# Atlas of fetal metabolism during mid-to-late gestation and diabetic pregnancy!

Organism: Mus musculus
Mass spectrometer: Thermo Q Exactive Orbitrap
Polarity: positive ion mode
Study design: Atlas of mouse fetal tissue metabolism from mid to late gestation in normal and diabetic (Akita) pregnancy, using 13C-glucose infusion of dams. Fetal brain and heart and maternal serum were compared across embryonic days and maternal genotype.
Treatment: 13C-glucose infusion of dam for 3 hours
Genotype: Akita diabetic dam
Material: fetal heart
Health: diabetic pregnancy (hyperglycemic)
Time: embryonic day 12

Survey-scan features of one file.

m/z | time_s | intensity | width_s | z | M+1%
246.1097 | 316 | 4.0e4 | 19 | - | -
409.0823 | 316 | 3.9e4 | 19 | - | -
295.1284 | 316 | 3.8e4 | 31 | - | -
244.1174 | 316 | 3.6e4 | 85 | - | -
382.0920 | 316 | 3.5e4 | 22 | - | -
645.2079 | 316 | 3.5e4 | 34 | - | -
661.0770 | 316 | 3.0e4 | 22 | - | -
845.1422 | 316 | 2.9e4 | 13 | - | -
167.0449 | 316 | 2.9e4 | 38 | - | -
365.2061 | 316 | 2.8e4 | 89 | - | -
639.0883 | 316 | 2.8e4 | 16 | - | -
224.1277 | 316 | 1.5e4 | 44 | - | -
201.0424 | 319 | 9.6e4 | 22 | - | -
201.0190 | 319 | 7.9e4 | 28 | - | -
204.0864 | 319 | 7.4e4 | 50 | - | -
212.1363 | 319 | 5.6e4 | 41 | - | -
246.1332 | 319 | 3.8e4 | 53 | - | -
512.1644 | 319 | 3.6e4 | 25 | - | -
238.1067 | 319 | 3.5e4 | 38 | - | -
461.0341 | 319 | 2.9e4 | 25 | - | -
215.1022 | 319 | 2.5e4 | 50 | - | -
287.0980 | 319 | 2.1e4 | 15 | - | -
145.0969 | 319 | 2.0e4 | 44 | - | -
244.0749 | 319 | 1.8e4 | 19 | - | -
223.0958 | 319 | 1.7e4 | 38 | - | -
215.1387 | 319 | 1.5e4 | 16 | - | -
212.3411 | 319 | 1.3e4 | 28 | - | -
212.1291 | 322 | 1.8e5 | 35 | - | -
212.0840 | 322 | 1.7e5 | 50 | - | -
348.1409 | 322 | 1.4e5 | 19 | - | -
400.2434 | 322 | 1.1e5 | 313 | 1 | 25
212.1788 | 322 | 6.2e4 | 22 | - | -
518.1753 | 322 | 4.9e4 | 12 | - | -
466.1188 | 322 | 3.7e4 | 19 | - | -
158.0446 | 322 | 3.0e4 | 19 | - | -
212.0681 | 322 | 2.8e4 | 28 | - | -
432.0689 | 322 | 2.4e4 | 15 | - | -
111.0208 | 322 | 1.8e4 | 19 | - | -
393.1387 | 322 | 1.7e4 | 28 | - | -
421.1994 | 322 | 1.5e4 | 47 | - | -
